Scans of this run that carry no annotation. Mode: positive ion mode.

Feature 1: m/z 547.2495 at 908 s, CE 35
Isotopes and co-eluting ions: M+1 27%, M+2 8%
msms <- data.frame(mz = c(220.1573, 381.9085),
  intensity = c(28, 100))

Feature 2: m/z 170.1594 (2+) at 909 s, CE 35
msms <- data.frame(mz = c(58.0563, 59.0125, 60.0029, 112.7650, 140.7000, 182.1923, 210.2429, 238.2280, 252.2601, 253.2701, 266.2198, 280.3181, 281.2183, 282.2807),
  intensity = c(23, 31, 19, 3, 11, 3, 6, 10, 100, 14, 8, 35, 10, 4))

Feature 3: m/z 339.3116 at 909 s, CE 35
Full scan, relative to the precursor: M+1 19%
msms <- data.frame(mz = c(210.1599, 252.3060, 280.2300),
  intensity = c(49, 7, 100))

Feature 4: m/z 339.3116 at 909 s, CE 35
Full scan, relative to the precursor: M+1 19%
msms <- data.frame(mz = c(210.2310, 211.2071, 252.2555, 281.2957),
  intensity = c(29, 33, 2, 100))

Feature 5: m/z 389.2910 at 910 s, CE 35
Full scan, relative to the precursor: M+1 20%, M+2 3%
msms <- data.frame(mz = c(260.1888, 302.3282, 330.2715),
  intensity = c(49, 10, 100))

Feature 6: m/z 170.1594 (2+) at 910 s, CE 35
msms <- data.frame(mz = c(58.0102, 58.9883, 60.1296, 112.6028, 140.7129, 182.2290, 210.2372, 238.2412, 252.2614, 253.2671, 266.1425, 280.2701, 281.3163, 282.3233),
  intensity = c(22, 35, 19, 4, 12, 4, 5, 10, 100, 14, 8, 32, 6, 3))

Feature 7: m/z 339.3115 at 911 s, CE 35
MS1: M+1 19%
msms <- data.frame(mz = c(210.1828, 252.3662, 280.2807),
  intensity = c(50, 7, 100))

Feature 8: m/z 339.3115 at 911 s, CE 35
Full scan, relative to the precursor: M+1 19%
msms <- data.frame(mz = c(210.2420, 211.1934, 252.3101, 281.2737),
  intensity = c(27, 36, 2, 100))

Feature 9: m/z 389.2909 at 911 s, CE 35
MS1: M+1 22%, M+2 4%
msms <- data.frame(mz = c(260.2096, 302.2401, 330.2581),
  intensity = c(41, 9, 100))

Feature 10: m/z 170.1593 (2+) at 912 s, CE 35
msms <- data.frame(mz = c(58.0629, 59.0050, 60.0026, 112.7295, 140.7598, 182.1505, 210.2711, 238.2471, 252.2057, 253.2543, 266.2880, 280.2685, 281.2625, 282.3387),
  intensity = c(22, 31, 18, 2, 11, 3, 5, 11, 100, 15, 6, 29, 7, 4))

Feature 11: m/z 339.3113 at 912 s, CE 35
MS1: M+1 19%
msms <- data.frame(mz = c(210.1721, 252.2755, 280.2385),
  intensity = c(46, 7, 100))

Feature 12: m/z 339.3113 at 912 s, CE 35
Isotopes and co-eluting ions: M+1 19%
msms <- data.frame(mz = c(210.2095, 211.2192, 253.2675, 281.2786),
  intensity = c(29, 37, 7, 100))

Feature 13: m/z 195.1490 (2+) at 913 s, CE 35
msms <- data.frame(mz = c(57.9705, 59.0247, 59.9948, 72.0660, 107.0246, 108.0874, 109.0247, 126.0469, 127.2638, 137.9576, 165.8561, 217.2147, 224.2672, 225.2339, 232.1694, 260.2802, 288.1805, 289.2614, 290.3333, 302.2136, 303.2136, 304.3104, 316.3815, 317.6719, 318.3302, 330.2323, 331.3464, 332.2477),
  intensity = c(21, 20, 11, 4, 100, 5, 4, 41, 3, 2, 3, 5, 92, 11, 11, 3, 94, 12, 6, 69, 13, 5, 5, 2, 9, 32, 11, 8))

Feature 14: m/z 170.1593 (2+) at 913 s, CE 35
msms <- data.frame(mz = c(58.0434, 59.0517, 60.0915, 112.5860, 140.7553, 182.1275, 210.1672, 238.3121, 252.2176, 253.2612, 266.1857, 280.2686, 281.2930, 282.3515),
  intensity = c(21, 32, 17, 2, 12, 3, 5, 12, 100, 17, 8, 29, 8, 4))

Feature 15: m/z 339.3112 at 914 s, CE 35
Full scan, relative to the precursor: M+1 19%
msms <- data.frame(mz = c(210.2057, 252.3599, 280.2437),
  intensity = c(47, 8, 100))

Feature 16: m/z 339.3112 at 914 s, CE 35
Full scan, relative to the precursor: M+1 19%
msms <- data.frame(mz = c(210.1831, 211.1957, 252.2836, 253.2795, 281.2596),
  intensity = c(28, 38, 3, 8, 100))

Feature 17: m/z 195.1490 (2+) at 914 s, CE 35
msms <- data.frame(mz = c(58.0211, 58.9707, 60.0975, 72.0916, 107.0193, 108.0877, 109.0678, 126.0727, 127.1095, 217.3013, 224.1887, 225.2818, 232.2450, 288.2030, 289.2266, 290.2590, 302.2278, 303.2794, 304.2766, 316.3966, 318.1643, 330.2896, 331.2394, 332.2317),
  intensity = c(14, 14, 5, 3, 95, 8, 3, 34, 4, 2, 76, 9, 7, 100, 17, 6, 37, 6, 2, 3, 12, 18, 6, 4))

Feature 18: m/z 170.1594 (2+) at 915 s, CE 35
msms <- data.frame(mz = c(58.0105, 59.0217, 60.1284, 112.6718, 140.7504, 182.0813, 210.2910, 238.1959, 239.3899, 252.2684, 253.3633, 266.3503, 280.3045, 281.2762, 282.3605),
  intensity = c(25, 33, 19, 3, 11, 3, 5, 15, 3, 100, 17, 8, 34, 7, 4))

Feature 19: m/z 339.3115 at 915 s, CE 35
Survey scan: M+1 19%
msms <- data.frame(mz = c(210.2352, 252.2222, 280.2743),
  intensity = c(46, 7, 100))

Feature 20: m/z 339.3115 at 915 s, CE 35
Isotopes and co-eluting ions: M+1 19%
msms <- data.frame(mz = c(210.2332, 211.2485, 252.2576, 253.2804, 281.2607),
  intensity = c(28, 35, 2, 8, 100))

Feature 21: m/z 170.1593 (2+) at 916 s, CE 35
msms <- data.frame(mz = c(58.0359, 59.0470, 60.0356, 140.6940, 182.2342, 210.1660, 238.2846, 239.3128, 252.2070, 253.2173, 266.3307, 267.4355, 280.2574, 281.2495, 282.3830),
  intensity = c(29, 39, 20, 11, 4, 7, 28, 5, 100, 19, 8, 2, 35, 6, 4))

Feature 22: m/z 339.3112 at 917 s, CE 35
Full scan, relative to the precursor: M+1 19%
msms <- data.frame(mz = c(210.2891, 252.3642, 280.2570),
  intensity = c(43, 6, 100))

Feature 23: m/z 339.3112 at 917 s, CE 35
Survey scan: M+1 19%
msms <- data.frame(mz = c(210.2120, 211.2401, 252.2929, 280.2564, 281.2314),
  intensity = c(22, 32, 2, 22, 100))

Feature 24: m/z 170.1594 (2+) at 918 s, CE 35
msms <- data.frame(mz = c(58.0033, 58.9944, 60.0698, 112.6367, 140.7434, 182.2073, 210.2897, 238.2214, 239.2702, 252.2460, 253.2761, 266.2292, 268.4091, 280.2335, 281.3527, 282.3633),
  intensity = c(28, 37, 18, 3, 14, 4, 4, 46, 8, 100, 15, 8, 2, 28, 7, 4))

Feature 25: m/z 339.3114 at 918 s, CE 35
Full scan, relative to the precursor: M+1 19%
msms <- data.frame(mz = c(210.2314, 252.3403, 280.2404),
  intensity = c(36, 6, 100))

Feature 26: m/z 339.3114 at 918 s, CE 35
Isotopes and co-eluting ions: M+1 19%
msms <- data.frame(mz = c(210.2653, 253.3029, 280.2651, 281.2750),
  intensity = c(21, 5, 26, 100))

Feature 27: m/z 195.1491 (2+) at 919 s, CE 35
msms <- data.frame(mz = c(58.0898, 59.0455, 60.0263, 72.0752, 107.0913, 108.0724, 109.1382, 126.0990, 137.9973, 187.6829, 224.1767, 225.3089, 232.1966, 234.3548, 288.1995, 289.2653, 290.3483, 302.2135, 303.2147, 318.3157, 330.3396, 332.3324),
  intensity = c(14, 10, 3, 2, 75, 6, 4, 28, 2, 3, 56, 7, 4, 2, 100, 19, 5, 15, 4, 6, 7, 3))

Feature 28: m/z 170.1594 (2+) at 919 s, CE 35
msms <- data.frame(mz = c(57.9995, 58.9975, 60.0022, 72.1441, 112.3983, 140.5876, 141.2519, 182.2284, 210.2774, 238.2993, 239.2576, 252.2408, 253.2147, 254.2789, 266.3085, 268.3793, 280.2904, 281.2695, 282.3181),
  intensity = c(41, 56, 25, 3, 2, 12, 3, 5, 5, 88, 14, 100, 15, 2, 9, 3, 34, 11, 4))

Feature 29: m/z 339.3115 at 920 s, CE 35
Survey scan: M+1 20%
msms <- data.frame(mz = c(210.2072, 252.2797, 280.2258),
  intensity = c(31, 6, 100))

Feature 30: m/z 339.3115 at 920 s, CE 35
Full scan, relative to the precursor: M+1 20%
msms <- data.frame(mz = c(210.2573, 211.2076, 280.2433, 281.2553),
  intensity = c(15, 21, 22, 100))

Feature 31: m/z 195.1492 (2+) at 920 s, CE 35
msms <- data.frame(mz = c(57.9886, 59.0258, 59.9931, 72.0444, 107.0020, 108.0807, 109.1079, 126.0535, 127.0427, 217.2281, 224.1867, 225.2601, 232.2223, 288.2662, 289.2613, 290.2672, 302.1421, 318.3022, 330.2973, 331.2921, 332.2180),
  intensity = c(14, 14, 3, 2, 77, 6, 3, 28, 3, 3, 68, 9, 4, 100, 14, 6, 13, 5, 9, 3, 3))

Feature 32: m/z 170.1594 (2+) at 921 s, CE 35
msms <- data.frame(mz = c(57.9954, 59.0148, 60.0205, 112.6207, 140.6984, 182.1227, 210.1909, 238.2015, 239.2467, 252.2472, 253.2366, 266.2871, 280.2507, 281.2506, 282.3165),
  intensity = c(34, 45, 21, 2, 17, 2, 5, 69, 11, 100, 18, 9, 32, 8, 4))

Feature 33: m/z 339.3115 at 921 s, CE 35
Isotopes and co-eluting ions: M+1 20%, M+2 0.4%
msms <- data.frame(mz = c(210.1695, 252.2930, 280.2856),
  intensity = c(36, 7, 100))

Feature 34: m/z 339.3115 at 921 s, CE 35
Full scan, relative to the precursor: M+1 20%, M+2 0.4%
msms <- data.frame(mz = c(210.2236, 211.1624, 280.2472, 281.2287),
  intensity = c(21, 26, 24, 100))

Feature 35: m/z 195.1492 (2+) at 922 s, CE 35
msms <- data.frame(mz = c(58.0494, 59.0559, 60.0768, 107.0087, 108.1480, 109.1184, 126.0643, 127.2180, 138.0157, 224.1885, 225.2281, 232.2136, 288.2156, 289.2165, 290.3226, 302.2161, 303.2318, 318.2341, 330.2625, 331.2430, 332.4065),
  intensity = c(11, 11, 3, 78, 5, 2, 31, 3, 3, 71, 6, 3, 100, 17, 5, 9, 2, 8, 5, 4, 3))

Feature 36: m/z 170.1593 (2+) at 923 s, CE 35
msms <- data.frame(mz = c(58.0220, 59.0471, 60.1284, 112.6155, 140.6225, 182.1972, 210.1984, 238.2417, 239.3329, 252.2867, 253.2695, 266.2321, 280.2872, 281.2460, 282.2951),
  intensity = c(26, 37, 19, 3, 10, 4, 4, 32, 5, 100, 17, 8, 30, 8, 3))

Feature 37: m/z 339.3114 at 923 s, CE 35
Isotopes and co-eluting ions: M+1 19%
msms <- data.frame(mz = c(210.1998, 252.3021, 280.2489),
  intensity = c(42, 7, 100))

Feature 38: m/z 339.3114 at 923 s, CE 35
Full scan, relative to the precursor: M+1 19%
msms <- data.frame(mz = c(210.2389, 211.1963, 253.3045, 281.2704),
  intensity = c(23, 31, 7, 100))

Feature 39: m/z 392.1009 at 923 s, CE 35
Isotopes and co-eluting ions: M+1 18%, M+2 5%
msms <- data.frame(mz = c(126.0598, 144.0301, 170.1798, 332.2070),
  intensity = c(5, 100, 3, 3))

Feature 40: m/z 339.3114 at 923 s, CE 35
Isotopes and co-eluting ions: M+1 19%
msms <- data.frame(mz = c(210.1758, 211.2119, 212.2224, 252.2651, 281.2924, 282.2674),
  intensity = c(8, 25, 26, 2, 30, 100))

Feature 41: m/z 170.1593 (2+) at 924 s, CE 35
msms <- data.frame(mz = c(58.0270, 59.0134, 60.0272, 112.6055, 140.7091, 182.1450, 210.1648, 238.2139, 239.2778, 252.2147, 253.2277, 266.2145, 280.2323, 281.2373, 282.3046),
  intensity = c(25, 34, 19, 3, 10, 4, 5, 28, 5, 100, 16, 7, 30, 8, 4))

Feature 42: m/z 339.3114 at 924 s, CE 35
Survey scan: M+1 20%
msms <- data.frame(mz = c(210.1622, 252.2826, 280.2738),
  intensity = c(42, 6, 100))

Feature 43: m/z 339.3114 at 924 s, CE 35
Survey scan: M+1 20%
msms <- data.frame(mz = c(210.2520, 211.1798, 253.3133, 281.2849),
  intensity = c(25, 31, 6, 100))

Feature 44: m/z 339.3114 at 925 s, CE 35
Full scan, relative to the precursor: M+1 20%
msms <- data.frame(mz = c(210.2664, 211.2232, 212.1999, 253.3193, 281.1989, 282.2357),
  intensity = c(8, 23, 28, 2, 33, 100))

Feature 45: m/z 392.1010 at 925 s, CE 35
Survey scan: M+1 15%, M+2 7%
msms <- data.frame(mz = c(126.0355, 144.0182),
  intensity = c(4, 100))

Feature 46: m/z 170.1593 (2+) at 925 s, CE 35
msms <- data.frame(mz = c(58.0323, 59.0059, 60.0462, 140.6575, 182.1412, 210.1723, 238.1933, 239.3036, 252.2339, 253.2152, 254.3143, 266.2954, 280.2433, 281.2440, 282.2866),
  intensity = c(26, 35, 19, 11, 4, 5, 26, 4, 100, 15, 3, 8, 34, 9, 4))

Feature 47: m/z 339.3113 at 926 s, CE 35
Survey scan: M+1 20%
msms <- data.frame(mz = c(210.1889, 252.3427, 280.2493),
  intensity = c(42, 7, 100))

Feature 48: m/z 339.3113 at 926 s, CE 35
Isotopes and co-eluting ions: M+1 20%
msms <- data.frame(mz = c(210.2465, 211.2982, 252.3037, 253.3811, 280.4342, 281.2669),
  intensity = c(26, 31, 2, 6, 32, 100))

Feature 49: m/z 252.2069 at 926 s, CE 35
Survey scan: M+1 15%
msms <- data.frame(mz = c(86.0222, 98.1127, 138.0329, 140.1085, 154.1362, 167.1324, 234.2060, 235.1922),
  intensity = c(25, 3, 22, 14, 100, 23, 8, 4))

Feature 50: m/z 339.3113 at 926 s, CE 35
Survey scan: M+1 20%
msms <- data.frame(mz = c(210.1826, 211.2089, 212.2249, 281.1867, 282.2433),
  intensity = c(7, 25, 26, 32, 100))

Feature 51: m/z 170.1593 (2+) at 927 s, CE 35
msms <- data.frame(mz = c(58.0240, 59.0332, 60.0283, 112.6068, 140.7307, 182.1447, 210.2359, 238.2300, 239.1990, 252.2234, 253.2476, 266.2397, 280.2710, 281.2620, 282.3340),
  intensity = c(24, 35, 19, 3, 13, 4, 4, 22, 3, 100, 15, 7, 32, 7, 4))

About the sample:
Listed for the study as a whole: Physcomitrium patens, blank sample
MS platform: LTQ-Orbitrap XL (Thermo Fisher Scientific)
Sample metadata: tissue: gametophore; treatment: 18O treatment; strain: Gransden; organism: Physcomitrium patens
Data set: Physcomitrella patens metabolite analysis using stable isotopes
